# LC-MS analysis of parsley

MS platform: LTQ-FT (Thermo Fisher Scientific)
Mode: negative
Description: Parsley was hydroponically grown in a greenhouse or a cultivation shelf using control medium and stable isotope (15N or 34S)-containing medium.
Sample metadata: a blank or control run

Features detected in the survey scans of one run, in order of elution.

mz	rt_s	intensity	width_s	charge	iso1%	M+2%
395.2388	5453	1.2e3	22	-	-	-
325.1479	5453	1.1e3	78	-	-	-
481.5658	5453	8.5e2	22	-	-	-
425.1925	5453	8.0e2	22	-	-	-
163.8322	5453	7.4e2	24	-	-	-
454.2741	5456	1.9e3	51	-	-	-
381.2597	5456	1.8e3	73	-	-	-
232.9245	5458	1.2e3	73	-	-	-
380.9762	5458	1.1e3	49	-	-	-
257.2117	5458	1.1e3	57	-	-	-
453.2524	5458	1.0e3	16	-	-	-
450.4145	5458	8.5e2	16	-	-	-
347.2438	5458	8.0e2	16	-	-	-
614.1299	5461	2.2e3	14	-	-	-
404.2551	5461	7.9e2	14	-	-	-
371.2257	5461	7.2e2	41	-	-	-
345.4649	5464	1.4e3	57	-	-	-
255.1964	5464	8.1e2	32	-	-	-
397.2360	5464	7.3e2	30	-	-	-
329.2333	5467	1.0e3	51	-	-	-
481.9964	5467	9.5e2	57	-	-	-
454.2740	5469	2.0e3	81	-	-	-
1106.3061	5469	1.2e3	24	-	-	-
412.2374	5469	8.9e2	41	-	-	-
292.8912	5469	7.7e2	57	-	-	-
744.9537	5472	9.5e2	19	-	-	-
1105.5172	5475	1.8e3	19	-	-	-
470.2423	5475	1.4e3	16	-	-	-
444.9729	5475	1.1e3	38	-	-	-
422.2657	5475	9.8e2	121	-	-	-
310.9012	5475	8.1e2	19	-	-	-
393.2225	5477	7.2e2	19	-	-	-
326.1875	5480	1.1e3	32	-	-	-
518.9652	5483	1.8e3	666	-	-	-
449.3123	5483	1.7e3	86	-	-	-
532.1303	5483	1.3e3	27	-	-	-
482.2118	5483	1.3e3	148	-	-	-
670.7127	5483	9.7e2	54	-	-	-
482.3199	5483	8.1e2	46	-	-	-
325.1588	5483	7.8e2	13	-	-	-
520.3415	5485	2.4e3	786	-	-	-
1381.8444	5485	2.4e3	11	-	-	-
620.1805	5485	2.3e3	13	-	-	-
552.1379	5485	2.2e3	24	-	-	-
602.1703	5485	1.8e3	11	-	-	-
516.9759	5485	1.7e3	585	-	-	-
921.2439	5485	1.6e3	22	-	-	-
325.1550	5485	1.6e3	22	-	-	-
798.4269	5485	1.4e3	13	-	-	-
830.4167	5485	1.3e3	8	-	-	-
520.9696	5485	1.2e3	819	-	-	-
422.7981	5485	1.2e3	240	-	-	-
536.0988	5485	9.6e2	21	-	-	-
518.2169	5485	8.6e2	43	-	-	-
552.7428	5488	2.6e3	27	-	-	-
325.1482	5488	1.4e3	159	-	-	-
837.2191	5488	1.4e3	348	-	-	-
519.3399	5488	1.3e3	32	-	-	-
345.4693	5488	1.3e3	30	-	-	-
564.1342	5488	1.2e3	38	-	-	-
534.1270	5488	1.2e3	11	-	-	-
394.8212	5488	1.2e3	19	-	-	-
449.3816	5488	1.1e3	70	-	-	-
789.6345	5491	2.3e3	22	-	-	-
368.5015	5491	1.3e3	32	-	-	-
394.8256	5491	1.1e3	54	-	-	-
331.2489	5491	9.1e2	30	-	-	-
297.8227	5491	8.1e2	38	-	-	-
831.5012	5493	1.1e3	24	-	-	-
611.9566	5496	1.2e3	138	-	-	-
481.2438	5496	7.9e2	16	-	-	-
789.6525	5499	2.5e3	40	-	-	-
516.7284	5499	1.1e3	38	-	-	-
444.2440	5499	1.1e3	13	-	-	-
520.0911	5499	9.6e2	48	-	-	-
394.8322	5499	8.9e2	16	-	-	-
330.9796	5499	8.6e2	59	-	-	-
341.2515	5499	8.2e2	49	-	-	-
393.2231	5499	8.0e2	22	-	-	-
552.7640	5502	2.3e3	24	-	-	-
614.1936	5502	1.0e3	13	-	-	-
545.2092	5502	9.5e2	30	-	-	-
794.9494	5504	1.2e3	84	-	-	-
559.4526	5504	9.5e2	43	-	-	-
232.9246	5507	1.2e3	38	-	-	-
444.2455	5507	1.2e3	105	-	-	-
590.9719	5507	1.0e3	27	-	-	-
789.6232	5510	2.2e3	32	-	-	-
502.4912	5510	1.9e3	43	-	-	-
921.2185	5510	1.5e3	24	-	-	-
455.2678	5510	1.1e3	38	-	-	-
311.2226	5510	8.1e2	40	-	-	-
614.1832	5512	2.5e3	11	-	-	-
299.2590	5512	1.1e3	46	-	-	-
251.0712	5512	1.1e3	70	-	-	-
397.2361	5512	8.4e2	57	-	-	-
360.2652	5512	8.2e2	22	-	-	-
425.2127	5515	1.5e3	40	-	-	-
425.1988	5515	1.1e3	65	-	-	-
456.2634	5518	1.1e3	43	-	-	-
516.4806	5518	7.9e2	19	-	-	-
232.9248	5520	1.4e3	16	-	-	-
257.2119	5520	1.2e3	70	-	-	-
481.9963	5520	1.2e3	30	-	-	-
345.4576	5520	9.3e2	38	-	-	-
470.2161	5520	8.2e2	24	-	-	-
1381.8373	5523	2.2e3	24	-	-	-
345.4722	5523	1.3e3	54	-	-	-
451.2915	5523	1.2e3	121	-	-	-
343.2673	5523	1.2e3	84	-	-	-
544.2798	5523	7.8e2	100	-	-	-
572.9610	5526	1.2e3	46	-	-	-
425.2046	5526	1.1e3	27	-	-	-
313.2384	5529	1.8e3	121	-	-	-
395.2387	5529	1.7e3	81	-	-	-
844.0948	5529	1.2e3	395	-	-	-
501.0161	5529	8.9e2	56	-	-	-
399.8339	5531	1.3e3	32	-	-	-
532.1304	5531	1.1e3	30	-	-	-
538.0956	5531	1.1e3	24	-	-	-
563.5431	5531	9.7e2	24	-	-	-
482.8592	5531	9.3e2	111	-	-	-
481.4587	5531	7.3e2	21	-	-	-
387.2570	5531	7.1e2	84	-	-	-
1343.9018	5534	2.6e3	108	-	-	-
602.1702	5534	2.5e3	13	-	-	-
502.4738	5534	2.4e3	11	-	-	-
368.4824	5534	2.3e3	21	-	-	-
517.9688	5534	2.3e3	778	-	-	-
519.7150	5534	2.2e3	471	-	-	-
518.7157	5534	2.0e3	282	-	-	-
345.4522	5534	1.8e3	24	-	-	-
750.9944	5534	1.7e3	482	-	-	-
251.2381	5534	1.6e3	19	-	-	-
565.6096	5534	1.6e3	70	-	-	-
960.9722	5534	1.6e3	32	-	-	-
521.0950	5534	1.5e3	320	-	-	-
517.4720	5534	1.5e3	850	-	-	-
518.3420	5534	1.5e3	778	-	-	-
747.8718	5534	1.5e3	119	-	-	-
448.2618	5534	1.4e3	617	-	-	-
516.8537	5534	1.3e3	21	-	-	-
481.3514	5534	1.2e3	54	-	-	-
536.0986	5534	1.1e3	48	-	-	-
481.5661	5534	1.0e3	54	-	-	-
816.4377	5534	9.8e2	19	-	-	-
799.4301	5534	8.8e2	27	-	-	-
994.9375	5534	7.7e2	40	-	-	-
353.2150	5536	1.2e3	111	-	-	-
634.1416	5536	9.5e2	19	-	-	-
297.8226	5536	7.1e2	21	-	-	-
394.8102	5539	1.1e3	16	-	-	-
460.6108	5539	7.7e2	35	-	-	-
552.7297	5542	2.5e3	30	-	-	-
1105.4425	5542	2.1e3	14	-	-	-
789.6081	5542	2.1e3	27	-	-	-
502.4828	5542	1.6e3	30	-	-	-
325.1385	5542	1.5e3	27	-	-	-
368.4886	5542	1.4e3	11	-	-	-
449.3128	5542	1.3e3	16	-	-	-
345.4596	5542	1.2e3	16	-	-	-
425.1798	5542	1.2e3	19	-	-	-
452.2315	5542	7.4e2	24	-	-	-
381.2596	5545	2.4e3	92	-	-	-
688.5807	5545	2.3e3	94	-	-	-
343.2670	5550	1.3e3	32	-	-	-
251.0714	5550	1.2e3	27	-	-	-
315.2538	5550	1.1e3	46	-	-	-
368.4990	5550	9.7e2	27	-	-	-
454.2741	5553	2.3e3	27	-	-	-
431.2414	5553	1.5e3	94	-	-	-
392.2917	5553	8.8e2	83	-	-	-
564.7203	5553	8.6e2	27	-	-	-
516.7306	5553	8.0e2	16	-	-	-
614.1751	5555	2.2e3	16	-	-	-
744.9532	5555	1.1e3	127	-	-	-
425.2008	5555	8.3e2	19	-	-	-
463.2740	5555	8.2e2	38	-	-	-
575.3200	5558	9.2e2	70	-	-	-
467.2496	5558	8.9e2	32	-	-	-
520.0898	5561	1.2e3	38	-	-	-
516.8535	5561	1.0e3	73	-	-	-
273.2070	5561	9.8e2	67	-	-	-
371.2256	5561	7.7e2	70	-	-	-
299.2588	5564	1.5e3	19	-	-	-
370.8687	5564	1.4e3	38	-	-	-
519.3384	5564	1.4e3	62	-	-	-
1106.1822	5564	1.2e3	22	-	-	-
285.0286	5564	8.9e2	57	-	-	-
501.0146	5564	8.6e2	11	-	-	-
510.4937	5564	7.5e2	24	-	-	-
345.4622	5566	1.4e3	54	-	-	-
1118.8843	5566	1.3e3	121	-	-	-
518.2180	5566	1.2e3	102	-	-	-
251.2470	5566	7.6e2	27	-	-	-
690.8968	5569	2.3e3	13	-	-	-
614.1330	5569	2.2e3	22	-	-	-
552.7216	5569	2.1e3	13	-	-	-
398.2576	5569	1.5e3	102	-	-	-
454.2739	5572	2.3e3	30	-	-	-
